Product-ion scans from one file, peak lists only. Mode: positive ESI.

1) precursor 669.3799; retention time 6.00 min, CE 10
669.379 100

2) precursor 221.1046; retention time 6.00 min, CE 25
154.086 4; 159.068 7; 168.073 21; 181.081 17; 190.086 90; 203.094 13; 212.100 75; 214.155 2; 221.105 100

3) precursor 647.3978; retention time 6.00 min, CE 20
154.086 2; 215.139 23; 306.202 49; 307.206 3; 342.202 50; 343.206 4; 433.266 52; 434.269 5; 647.398 100

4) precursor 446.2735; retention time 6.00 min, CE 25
154.086 12; 172.097 100; 173.100 7; 263.160 63; 264.164 6; 275.184 2; 315.197 35; 315.699 9; 360.729 36; 361.230 11; 367.234 11; 446.274 52

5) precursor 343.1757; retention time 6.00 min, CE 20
154.086 2; 172.097 1; 249.118 1; 279.152 3; 334.171 1; 343.176 100

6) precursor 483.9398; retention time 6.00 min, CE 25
60.045 1; 110.070 3; 161.017 1; 166.061 1; 167.092 1; 175.118 2; 195.087 3; 197.103 8; 207.087 1; 208.071 9; 225.098 47; 226.101 4; 296.135 9; 381.801 1; 390.802 1; 397.796 3; 415.806 3; 440.816 1; 442.299 1; 454.928 22; 455.263 17; 457.271 1; 466.256 8; 472.260 5; 477.934 3; 478.267 3; 483.939 100

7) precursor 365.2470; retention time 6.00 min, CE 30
58.065 4; 102.091 4; 153.102 3; 154.086 65; 155.089 5; 171.113 22; 172.097 37; 173.100 3; 184.121 2; 186.136 35; 196.145 3; 197.128 4; 214.155 4; 215.139 4; 232.166 3; 262.183 4; 270.697 3; 271.189 100; 272.192 3; 279.702 3; 347.236 4; 356.242 17; 356.743 6

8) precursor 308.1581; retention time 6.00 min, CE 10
243.921 1; 308.158 100

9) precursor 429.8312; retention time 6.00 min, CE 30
60.044 7; 61.028 15; 73.028 12; 85.028 21; 91.038 30; 97.028 12; 121.028 7; 126.054 13; 152.070 13; 167.033 8; 186.076 9; 197.044 7; 214.070 9; 232.081 8; 274.092 23; 292.102 37; 301.123 6; 307.124 10; 316.129 24; 387.652 21; 388.148 10; 402.663 18; 403.165 7; 408.664 23; 409.159 14; 417.669 100; 418.170 40; 418.672 10

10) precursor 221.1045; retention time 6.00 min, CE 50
56.965 11; 82.065 4; 109.076 4; 114.039 2; 123.044 4; 135.092 9; 145.052 6; 150.062 15; 153.102 10; 154.086 11; 159.068 100; 165.034 5; 166.018 4; 166.076 2; 168.073 73; 181.081 2; 183.044 7; 184.028 13; 197.060 3; 198.044 2; 202.039 4; 208.076 5; 209.060 4; 210.044 2; 215.070 3

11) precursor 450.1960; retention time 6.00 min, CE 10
450.196 100

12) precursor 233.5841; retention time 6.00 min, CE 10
74.060 5; 84.045 27; 86.096 5; 101.071 5; 120.081 5; 164.921 10; 173.961 6; 174.149 5; 183.113 5; 184.068 19; 185.961 6; 191.971 21; 205.038 6; 205.987 5; 209.936 7; 209.982 11; 210.951 17; 211.073 64; 215.091 5; 215.143 7; 215.972 20; 216.123 7; 216.159 10; 220.079 100; 225.071 30; 228.900 5; 228.961 13; 229.084 8

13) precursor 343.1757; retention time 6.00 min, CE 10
342.203 5; 342.719 1; 343.176 100

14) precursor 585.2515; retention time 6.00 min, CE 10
166.086 2; 217.082 6; 223.108 4; 346.124 2; 447.172 1; 576.245 2; 576.742 1; 585.251 100

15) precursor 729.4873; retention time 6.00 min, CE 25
58.065 9; 102.091 5; 154.086 2; 171.113 1; 402.271 1; 555.350 2; 729.487 100

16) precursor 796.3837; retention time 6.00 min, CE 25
112.086 1; 175.118 1; 184.072 1; 186.075 1; 204.086 1; 212.139 1; 255.144 11; 272.171 2; 324.166 1; 342.177 5; 551.281 1; 575.294 1; 576.278 3; 593.304 9; 594.307 1; 766.373 1; 796.383 100

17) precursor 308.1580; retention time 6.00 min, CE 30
154.086 8; 197.129 2; 290.147 100; 291.151 8; 308.158 93

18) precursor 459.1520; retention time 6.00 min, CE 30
113.107 11; 158.117 8; 161.018 2; 175.144 100; 176.148 6; 285.015 43; 286.018 5; 328.057 4; 459.151 51

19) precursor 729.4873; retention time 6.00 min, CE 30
58.065 48; 84.080 2; 102.091 36; 154.086 23; 171.113 15; 172.097 3; 175.144 4; 197.128 5; 201.159 2; 214.155 3; 215.139 4; 324.192 2; 342.202 5; 366.250 2; 384.260 5; 385.244 3; 402.271 10; 537.339 2; 555.350 11; 556.354 1; 729.487 100

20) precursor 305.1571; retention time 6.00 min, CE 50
55.053 8; 55.933 19; 56.964 41; 67.053 10; 69.069 6; 79.053 10; 81.069 11; 84.959 100; 91.053 10; 93.069 14; 95.085 7; 102.969 35; 105.069 8; 111.868 17; 119.085 6; 120.980 20; 163.885 58; 176.938 11; 180.888 20; 181.895 31; 182.838 14; 191.880 17; 192.910 8; 198.898 7; 208.883 15; 226.893 33; 263.905 8; 305.157 9

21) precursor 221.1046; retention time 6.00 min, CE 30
154.086 7; 159.068 32; 168.073 68; 172.076 3; 181.081 34; 190.086 100; 203.094 11; 212.100 33; 214.155 3; 221.105 25

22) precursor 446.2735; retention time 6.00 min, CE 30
154.086 27; 172.097 100; 173.100 7; 214.155 3; 246.134 2; 263.160 40; 264.164 4; 305.219 2; 315.197 19; 315.699 5; 360.729 10; 361.230 3; 367.234 16; 368.237 2; 440.287 2; 446.274 5

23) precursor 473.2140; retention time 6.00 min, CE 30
87.053 4; 101.069 17; 104.051 5; 115.085 8; 129.064 22; 133.059 21; 143.080 5; 155.080 10; 161.017 14; 164.919 6; 183.075 23; 200.102 5; 212.102 21; 240.097 15; 264.100 6; 266.112 6; 283.139 98; 284.142 9; 301.161 8; 309.144 4; 311.134 100; 312.138 11; 318.150 5; 372.199 7; 382.172 10; 405.044 6; 420.202 7; 450.213 5

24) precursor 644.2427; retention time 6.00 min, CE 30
316.129 3; 387.652 3; 402.663 2; 408.664 5; 409.156 4; 417.668 20; 418.170 7; 453.674 3; 468.678 10; 469.177 4; 474.685 3; 483.689 10; 484.192 4; 489.689 17; 490.190 7; 498.695 100; 499.196 37; 499.697 6; 593.303 3; 635.238 2

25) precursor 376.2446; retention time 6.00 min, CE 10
327.887 1; 370.242 1; 376.244 100

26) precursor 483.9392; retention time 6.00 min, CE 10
483.689 1; 483.939 100; 484.273 78

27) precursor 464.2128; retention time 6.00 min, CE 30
60.044 3; 74.060 19; 84.044 6; 84.081 10; 102.055 9; 120.081 100; 121.084 7; 125.071 6; 129.102 57; 130.105 3; 136.076 7; 171.112 3; 182.081 6; 198.124 4; 216.134 24; 221.128 4; 249.123 6; 254.124 4; 269.114 3; 271.151 4; 277.118 5; 298.134 2; 303.166 3; 327.167 4; 357.669 3; 397.208 5; 414.198 4; 443.199 10

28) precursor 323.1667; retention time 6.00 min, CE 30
70.064 12; 80.947 11; 84.959 15; 110.070 14; 112.086 15; 120.080 100; 130.064 10; 139.097 25; 146.059 7; 157.108 8; 159.091 68; 188.070 78; 189.073 7; 192.080 38; 205.097 15; 235.118 7; 249.146 10; 251.888 14; 254.835 7; 258.879 13; 266.172 17; 276.851 16; 277.096 18; 277.140 15; 290.048 7; 294.167 36; 294.872 9; 300.032 7

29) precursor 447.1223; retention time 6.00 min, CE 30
71.086 2; 85.101 3; 110.071 3; 149.023 2; 157.011 3; 161.019 8; 164.920 3; 182.096 8; 210.074 5; 226.122 10; 260.038 3; 271.090 42; 272.093 3; 313.100 100; 314.104 7; 327.090 4; 343.111 6; 401.117 4; 429.111 3; 447.122 82

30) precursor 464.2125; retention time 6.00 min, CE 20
74.060 16; 84.044 4; 102.055 10; 120.081 100; 121.084 7; 129.102 15; 136.075 5; 182.081 7; 216.134 14; 249.123 7; 269.113 3; 275.137 3; 277.118 7; 284.135 6; 293.141 9; 298.136 6; 302.146 5; 307.138 7; 357.669 7; 371.672 7; 375.680 3; 380.678 24; 381.180 9; 397.208 4; 443.199 8; 446.202 3; 452.206 12; 452.539 8

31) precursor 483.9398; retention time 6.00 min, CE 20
197.102 1; 208.070 2; 225.097 9; 226.101 1; 296.134 2; 454.928 3; 455.263 3; 466.255 2; 472.260 2; 477.935 2; 478.267 2; 483.939 100

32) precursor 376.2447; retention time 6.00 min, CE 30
153.102 4; 154.086 100; 155.089 7; 171.113 25; 172.097 88; 173.100 6; 184.121 19; 189.124 10; 196.145 12; 197.129 14; 206.144 4; 213.171 4; 214.155 13; 215.139 3; 231.182 3; 265.182 4; 269.173 15; 278.179 19; 281.689 4; 290.694 9; 321.883 5; 322.212 4; 327.887 9; 328.221 3; 342.202 8; 366.250 8; 367.233 11; 376.248 6

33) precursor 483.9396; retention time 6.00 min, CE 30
86.094 16; 101.069 8; 110.070 28; 152.080 9; 157.132 8; 158.091 2; 161.017 8; 164.919 6; 166.059 11; 167.091 16; 175.117 19; 179.091 9; 185.127 4; 195.086 13; 197.102 29; 207.086 2; 208.070 23; 209.102 7; 225.097 100; 226.101 8; 296.134 21; 454.928 50; 455.262 36; 457.269 6; 466.257 15; 466.924 5; 472.262 5; 483.939 26

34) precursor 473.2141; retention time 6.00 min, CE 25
60.044 3; 101.071 6; 129.066 12; 133.061 16; 183.077 6; 212.103 7; 240.098 6; 283.140 63; 284.143 8; 301.162 4; 309.145 4; 311.135 100; 312.138 13; 318.150 8; 334.808 7; 336.804 4; 352.797 4; 354.177 5; 369.800 5; 382.172 14; 382.803 5; 387.812 5; 401.739 7; 409.793 4; 420.203 7; 426.737 4; 432.753 11; 450.727 4

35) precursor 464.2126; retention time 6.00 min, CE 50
56.049 5; 60.044 5; 70.065 5; 74.060 19; 84.044 10; 84.081 39; 87.055 4; 88.039 4; 102.055 5; 103.054 6; 110.071 3; 120.081 100; 121.084 6; 125.071 7; 129.102 67; 130.105 4; 136.076 7; 165.055 3; 182.081 3; 195.076 3; 198.124 4; 212.103 4; 216.134 10; 237.098 3; 254.125 11; 271.151 5; 371.214 6; 443.199 6

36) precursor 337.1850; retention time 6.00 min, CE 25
67.054 3; 69.070 5; 70.029 66; 72.081 32; 81.070 6; 83.086 2; 86.096 100; 87.100 3; 88.039 7; 95.085 5; 109.101 4; 120.081 2; 123.117 3; 127.050 6; 127.086 4; 132.102 17; 169.061 3; 169.097 7; 187.108 34; 215.103 3; 231.156 3; 240.134 12; 245.226 3; 263.237 4; 305.669 4; 314.674 4; 328.173 3; 329.156 4

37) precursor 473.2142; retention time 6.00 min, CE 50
60.043 15; 70.063 59; 84.043 9; 101.069 41; 104.051 23; 112.086 38; 113.069 14; 115.085 52; 117.064 13; 127.049 13; 129.064 27; 133.059 27; 145.059 29; 155.080 42; 161.017 20; 164.919 22; 183.075 100; 202.117 9; 209.102 14; 212.102 33; 227.113 48; 240.097 11; 243.126 16; 266.124 15; 283.138 14; 284.134 38; 301.161 26; 372.198 15

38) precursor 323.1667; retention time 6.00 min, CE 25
70.064 7; 80.947 10; 84.959 8; 110.070 11; 112.086 14; 120.080 100; 130.064 10; 139.097 28; 159.091 99; 161.018 11; 188.070 100; 189.073 9; 192.080 54; 205.096 41; 232.928 8; 249.145 8; 251.889 16; 258.879 11; 266.172 12; 276.851 13; 277.096 31; 277.140 15; 282.221 10; 294.167 71; 294.873 8; 294.895 14; 300.033 19; 318.043 7

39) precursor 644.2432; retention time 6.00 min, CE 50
60.045 13; 61.029 16; 70.066 41; 73.029 20; 84.045 17; 85.029 19; 91.039 19; 97.029 17; 112.087 13; 126.055 62; 138.055 45; 144.066 39; 164.921 17; 186.076 22; 204.087 12; 228.083 21; 256.103 100; 257.096 13; 262.103 29; 271.108 79; 277.111 14; 286.113 23; 387.653 13; 511.197 63; 512.196 12; 523.198 13; 536.193 27; 548.193 24

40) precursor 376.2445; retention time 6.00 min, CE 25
154.086 82; 155.090 6; 171.113 25; 172.097 100; 173.100 5; 184.121 12; 189.123 14; 196.144 7; 197.128 10; 214.155 14; 215.139 6; 269.173 20; 271.185 8; 278.179 34; 290.694 12; 321.883 16; 322.212 20; 327.887 64; 328.221 33; 328.887 8; 342.202 17; 363.231 26; 363.733 9; 366.249 5; 367.234 10; 370.241 11; 370.905 6; 376.245 44

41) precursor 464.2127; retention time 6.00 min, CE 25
56.049 3; 74.060 18; 84.044 5; 84.081 5; 102.055 7; 120.081 100; 121.084 8; 125.071 4; 129.102 38; 136.075 5; 182.081 6; 198.124 4; 216.134 23; 221.128 4; 249.123 5; 271.151 3; 277.118 5; 284.135 5; 293.140 5; 298.134 3; 307.138 3; 327.166 4; 357.669 8; 380.678 6; 381.182 4; 397.207 4; 414.198 3; 443.199 8

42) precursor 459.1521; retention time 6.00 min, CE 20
158.118 1; 161.019 1; 175.144 15; 176.148 1; 285.015 3; 315.180 1; 323.123 1; 459.151 100

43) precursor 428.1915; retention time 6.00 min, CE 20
81.070 13; 102.055 4; 120.081 4; 129.054 3; 147.077 20; 178.229 5; 191.107 11; 201.087 6; 213.123 5; 218.114 14; 234.149 8; 252.159 5; 265.154 5; 299.092 6; 317.102 20; 343.165 26; 344.168 11; 359.028 4; 367.139 57; 368.142 7; 369.352 8; 373.175 4; 391.186 15; 392.189 6; 409.196 6; 410.180 100; 411.184 17; 428.191 94

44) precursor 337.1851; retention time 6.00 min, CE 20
72.081 3; 86.097 100; 88.039 7; 132.102 25; 161.018 7; 164.920 4; 166.086 3; 187.108 28; 199.021 5; 215.102 5; 216.907 4; 234.065 6; 252.943 3; 258.113 7; 270.953 5; 276.954 3; 290.878 5; 290.949 4; 296.863 4; 296.934 9; 313.205 9; 313.894 5; 314.022 10; 314.675 4; 314.944 25; 315.003 3; 318.942 3; 319.194 6

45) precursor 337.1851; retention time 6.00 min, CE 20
72.080 5; 81.070 3; 86.096 100; 87.100 3; 88.039 8; 95.085 6; 109.101 4; 132.102 22; 135.117 3; 172.071 3; 187.108 39; 215.102 4; 231.156 3; 245.226 3; 254.119 4; 263.237 6; 267.098 3; 272.130 8; 305.669 11; 314.182 8; 314.674 23; 315.176 2; 329.157 5

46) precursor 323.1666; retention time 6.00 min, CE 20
80.947 10; 120.080 61; 139.097 18; 159.091 100; 160.094 9; 161.018 8; 164.919 6; 188.070 88; 189.073 8; 192.080 34; 205.097 59; 221.121 11; 251.889 8; 258.879 6; 259.892 7; 266.172 10; 277.096 23; 277.141 10; 277.851 6; 282.221 8; 282.905 16; 294.167 70; 294.895 20; 295.170 7; 300.164 10; 300.917 6; 314.161 6; 323.165 96

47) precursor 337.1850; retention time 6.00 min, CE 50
55.054 14; 56.965 7; 67.054 22; 69.070 19; 70.029 52; 70.065 70; 72.081 95; 79.054 8; 81.070 24; 84.044 7; 86.096 100; 88.039 19; 93.070 8; 95.086 24; 107.086 6; 109.101 9; 112.087 27; 115.086 16; 120.081 6; 127.050 11; 127.087 20; 142.086 20; 152.081 7; 169.108 17; 187.108 48; 197.103 10; 239.150 20; 266.125 8

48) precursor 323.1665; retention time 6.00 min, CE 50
56.964 16; 70.064 45; 74.930 7; 80.947 7; 84.959 36; 102.969 11; 110.070 51; 111.078 6; 112.086 23; 118.064 6; 120.080 100; 120.980 7; 130.064 14; 132.080 16; 139.097 7; 140.081 7; 144.080 6; 146.059 26; 159.091 25; 162.102 8; 188.070 25; 192.080 31; 203.022 6; 207.124 7; 226.893 11; 246.911 6; 249.146 7; 251.889 7

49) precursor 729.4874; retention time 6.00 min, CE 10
729.487 100

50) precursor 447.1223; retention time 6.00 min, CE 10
85.101 1; 447.122 100

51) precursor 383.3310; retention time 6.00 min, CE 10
203.053 1; 284.870 1; 318.942 2; 336.953 3; 359.969 1; 360.249 1; 361.012 1; 383.331 100

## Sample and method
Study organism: Homo sapiens
Study: Recurrent unidentified spectra of human plasma (consensus spectra)
